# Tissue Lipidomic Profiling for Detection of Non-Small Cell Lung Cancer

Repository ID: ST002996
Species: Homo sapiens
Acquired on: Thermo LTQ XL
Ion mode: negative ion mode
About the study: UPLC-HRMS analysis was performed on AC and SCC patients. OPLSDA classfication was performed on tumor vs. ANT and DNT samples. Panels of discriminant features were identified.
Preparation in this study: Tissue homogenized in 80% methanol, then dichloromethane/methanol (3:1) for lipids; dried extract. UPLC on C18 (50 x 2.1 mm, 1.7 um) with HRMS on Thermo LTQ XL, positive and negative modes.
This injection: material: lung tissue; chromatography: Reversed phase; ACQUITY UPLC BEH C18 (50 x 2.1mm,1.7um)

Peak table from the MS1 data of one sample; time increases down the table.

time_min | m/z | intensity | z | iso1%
10.81 | 817.6149 | 1.5e5 | - | -
10.81 | 228.1595 | 3.6e4 | - | -
10.81 | 793.6005 | 3.2e4 | - | -
10.81 | 782.9589 | 3.0e4 | - | -
10.83 | 747.5639 | 3.2e5 | - | -
10.83 | 966.1954 | 5.5e4 | 1 | 79
10.83 | 283.1909 | 3.0e4 | - | -
10.83 | 127.0385 | 3.0e4 | - | -
10.83 | 171.0298 | 2.5e4 | - | -
10.85 | 770.4532 | 1.6e5 | 2 | 60
10.85 | 603.5318 | 4.7e4 | - | -
10.85 | 177.0180 | 3.4e4 | - | -
10.85 | 729.5601 | 3.3e4 | - | -
10.85 | 230.0310 | 3.2e4 | - | -
10.85 | 170.0446 | 2.5e4 | - | -
10.87 | 843.6302 | 1.2e5 | 1 | 60
10.87 | 921.6456 | 6.9e4 | - | -
10.87 | 151.0385 | 3.9e4 | - | -
10.87 | 311.2222 | 3.1e4 | - | -
10.87 | 724.9092 | 2.7e4 | - | -
10.87 | 832.6685 | 2.5e4 | - | -
10.89 | 846.5990 | 4.6e4 | - | -
10.89 | 109.0027 | 3.5e4 | - | -
10.89 | 237.0255 | 3.3e4 | - | -
10.89 | 832.6532 | 3.1e4 | - | -
10.89 | 213.1121 | 2.5e4 | - | -
10.89 | 700.9060 | 2.4e4 | - | -
10.91 | 868.6460 | 8.0e4 | - | -
10.91 | 869.6772 | 6.9e4 | - | -
10.91 | 965.1938 | 6.3e4 | - | -
10.91 | 123.0184 | 3.0e4 | - | -
10.93 | 845.6310 | 5.0e4 | - | -
10.93 | 169.0501 | 3.1e4 | - | -
10.93 | 614.5622 | 2.9e4 | - | -
10.95 | 842.6277 | 2.8e5 | - | -
10.95 | 869.6450 | 2.3e5 | 1 | 47
10.95 | 769.9507 | 2.0e5 | - | -
10.95 | 826.6409 | 8.7e4 | - | -
10.95 | 968.1944 | 3.0e4 | - | -
10.95 | 159.1012 | 3.0e4 | - | -
10.95 | 138.0082 | 2.8e4 | - | -
10.97 | 133.9980 | 5.4e5 | - | -
10.97 | 852.6556 | 4.2e5 | 1 | 63
10.97 | 920.6420 | 1.2e5 | - | -
10.97 | 160.0138 | 8.3e4 | - | -
10.97 | 112.9976 | 4.2e4 | - | -
10.97 | 766.5730 | 3.5e4 | - | -
10.97 | 959.0184 | 3.3e4 | - | -
10.97 | 807.6524 | 2.9e4 | - | -
10.97 | 219.0148 | 2.8e4 | - | -
10.97 | 167.0085 | 2.7e4 | - | -
10.97 | 695.4644 | 2.5e4 | - | -
10.99 | 771.5727 | 3.4e5 | - | -
10.99 | 805.6394 | 2.3e5 | - | -
10.99 | 829.5931 | 6.7e4 | - | -
10.99 | 137.0341 | 4.4e4 | - | -
10.99 | 204.9990 | 3.2e4 | - | -
10.99 | 232.9307 | 3.1e4 | - | -
10.99 | 788.6202 | 2.9e4 | - | -
10.99 | 153.0290 | 2.7e4 | - | -
11.01 | 101.0227 | 4.6e4 | - | -
11.01 | 295.2271 | 4.6e4 | - | -
11.01 | 173.1170 | 3.2e4 | - | -
11.01 | 918.6197 | 2.7e4 | - | -
11.02 | 176.9608 | 4.4e4 | - | -
11.02 | 183.0653 | 2.7e4 | - | -
11.02 | 226.0358 | 2.5e4 | - | -
11.02 | 306.0829 | 2.5e4 | - | -
11.05 | 892.6435 | 5.4e4 | 1 | 56
11.05 | 761.5154 | 3.0e4 | - | -
11.05 | 154.0131 | 2.9e4 | - | -
11.05 | 221.0305 | 2.5e4 | - | -
11.06 | 806.6432 | 1.1e5 | - | -
11.06 | 638.5721 | 8.3e4 | 1 | 39
11.06 | 740.5592 | 4.7e4 | - | -
11.06 | 170.0094 | 2.5e4 | - | -
11.08 | 155.0345 | 4.1e4 | - | -
11.08 | 122.0061 | 2.7e4 | - | -
11.10 | 959.5239 | 1.6e5 | 2 | 94
11.10 | 803.5766 | 1.4e5 | - | -
11.10 | 714.6027 | 5.4e4 | - | -
11.10 | 763.4449 | 3.1e4 | - | -
11.12 | 157.0855 | 3.3e4 | - | -
11.12 | 256.9544 | 3.0e4 | - | -
11.12 | 311.2010 | 2.6e4 | - | -
11.14 | 858.6765 | 2.8e5 | 1 | 35
11.14 | 870.6130 | 5.3e4 | - | -
11.16 | 664.5871 | 4.3e4 | - | -
11.16 | 785.9626 | 4.2e4 | - | -
11.16 | 894.6221 | 3.3e4 | - | -
11.16 | 207.9750 | 2.7e4 | - | -
11.16 | 118.0395 | 2.6e4 | - | -
11.18 | 223.1329 | 4.2e4 | - | -
11.18 | 115.0021 | 4.2e4 | - | -
11.18 | 189.0069 | 3.5e4 | - | -
11.20 | 458.4207 | 3.8e4 | - | -
11.20 | 958.5162 | 3.5e4 | - | -
11.20 | 172.0966 | 3.4e4 | - | -
11.20 | 209.0092 | 3.2e4 | - | -
11.20 | 163.0386 | 3.0e4 | - | -
11.20 | 809.5164 | 3.0e4 | - | -
11.20 | 655.5627 | 3.0e4 | - | -
11.20 | 327.2534 | 2.6e4 | - | -
11.20 | 714.5091 | 2.6e4 | - | -
11.20 | 757.6204 | 2.5e4 | - | -
11.22 | 615.5306 | 5.5e4 | - | -
11.22 | 786.4666 | 4.0e4 | - | -
11.22 | 667.0616 | 3.0e4 | - | -
11.24 | 868.6061 | 3.8e5 | 1 | 57
11.24 | 625.5596 | 1.2e5 | - | -
11.24 | 616.5255 | 4.6e4 | - | -
11.24 | 866.6288 | 3.4e4 | - | -
11.24 | 672.5693 | 2.9e4 | - | -
11.26 | 692.5440 | 1.5e5 | - | -
11.26 | 782.5899 | 3.9e4 | - | -
11.26 | 325.2167 | 3.3e4 | - | -
11.26 | 117.0541 | 2.6e4 | - | -
11.26 | 155.0346 | 2.6e4 | - | -
11.28 | 818.6481 | 3.8e5 | 1 | 28
11.28 | 820.6080 | 9.4e4 | 1 | 50
11.28 | 122.0313 | 2.9e4 | - | -
11.30 | 140.0239 | 3.4e4 | - | -
11.30 | 170.0094 | 3.3e4 | - | -
11.30 | 173.0451 | 2.5e4 | - | -
11.32 | 612.5565 | 5.2e5 | 1 | 43
11.32 | 624.5564 | 2.4e5 | - | -
11.32 | 641.5464 | 1.3e5 | 1 | 34
11.32 | 614.5279 | 1.1e5 | - | -
11.32 | 682.5979 | 4.9e4 | - | -
11.32 | 112.0024 | 3.0e4 | - | -
11.32 | 715.6061 | 2.8e4 | - | -
11.34 | 699.5878 | 5.6e4 | - | -
11.34 | 678.5924 | 4.6e4 | - | -
11.34 | 763.9469 | 3.2e4 | - | -
11.34 | 922.6498 | 2.8e4 | - | -
11.34 | 871.6152 | 2.7e4 | - | -
11.34 | 761.5161 | 2.5e4 | - | -
11.36 | 875.6846 | 2.8e5 | 1 | 55
11.36 | 680.5427 | 2.3e5 | 1 | 46
11.36 | 602.5289 | 1.8e5 | 1 | 48
11.36 | 693.5470 | 5.6e4 | - | -
11.36 | 919.6621 | 4.2e4 | - | -
11.36 | 763.5315 | 3.2e4 | - | -
11.36 | 656.5825 | 3.0e4 | - | -
11.36 | 181.0502 | 2.6e4 | - | -
11.36 | 156.0552 | 2.5e4 | - | -
11.38 | 846.6225 | 1.0e5 | - | -
11.38 | 725.6036 | 7.0e4 | - | -
11.38 | 878.4976 | 6.3e4 | 2 | 82
11.38 | 381.2792 | 3.2e4 | - | -
11.38 | 750.5809 | 2.5e4 | - | -
11.40 | 869.6804 | 1.3e5 | - | -
11.40 | 708.6143 | 8.8e4 | 1 | 70
11.40 | 910.6533 | 8.3e4 | 1 | 75
11.40 | 846.5584 | 4.3e4 | - | -
11.40 | 193.0858 | 2.9e4 | - | -
11.40 | 766.5728 | 2.7e4 | - | -
11.42 | 676.5876 | 3.6e5 | 1 | 48
11.42 | 629.5468 | 1.8e5 | 1 | 43
11.42 | 918.6593 | 7.1e4 | - | -
11.42 | 269.2115 | 6.1e4 | - | -
11.42 | 879.5020 | 3.8e4 | - | -
11.42 | 140.0338 | 2.9e4 | - | -
11.42 | 673.5717 | 2.5e4 | - | -
11.42 | 860.6286 | 2.4e4 | - | -
11.44 | 693.5776 | 1.7e5 | 1 | 54
11.44 | 238.8908 | 6.5e4 | - | -
11.44 | 724.5692 | 3.3e4 | - | -
11.44 | 726.6080 | 3.2e4 | - | -
11.44 | 221.0303 | 2.7e4 | - | -
11.46 | 666.5589 | 1.6e5 | 1 | 62
11.46 | 776.6003 | 1.2e5 | 1 | 53
11.46 | 847.6251 | 6.0e4 | - | -
11.46 | 605.5280 | 3.5e4 | - | -
11.46 | 700.5870 | 3.1e4 | - | -
11.46 | 166.0142 | 2.6e4 | - | -
11.48 | 849.6680 | 4.8e4 | - | -
11.48 | 822.6026 | 2.9e4 | - | -
11.50 | 698.5856 | 6.4e4 | - | -
11.50 | 640.5442 | 3.3e4 | - | -
11.50 | 793.5560 | 3.0e4 | - | -
11.50 | 961.0285 | 2.8e4 | - | -
11.50 | 602.5090 | 2.7e4 | - | -
11.50 | 718.5624 | 2.7e4 | - | -
11.50 | 159.1013 | 2.6e4 | - | -
11.52 | 143.0698 | 5.7e4 | - | -
11.52 | 890.5836 | 3.5e4 | - | -
11.52 | 285.2065 | 2.8e4 | - | -
11.52 | 171.0298 | 2.8e4 | - | -
11.54 | 870.6819 | 7.0e4 | - | -
11.54 | 679.5053 | 3.6e4 | - | -
11.54 | 648.9130 | 2.9e4 | - | -
11.54 | 281.2478 | 2.9e4 | - | -
11.54 | 159.0015 | 2.6e4 | - | -
11.54 | 209.0654 | 2.5e4 | - | -
11.56 | 722.5534 | 3.5e4 | - | -
11.56 | 765.5599 | 2.9e4 | - | -
11.56 | 850.6726 | 2.9e4 | - | -
11.56 | 122.0061 | 2.7e4 | - | -
11.58 | 650.5722 | 7.9e4 | 1 | 42
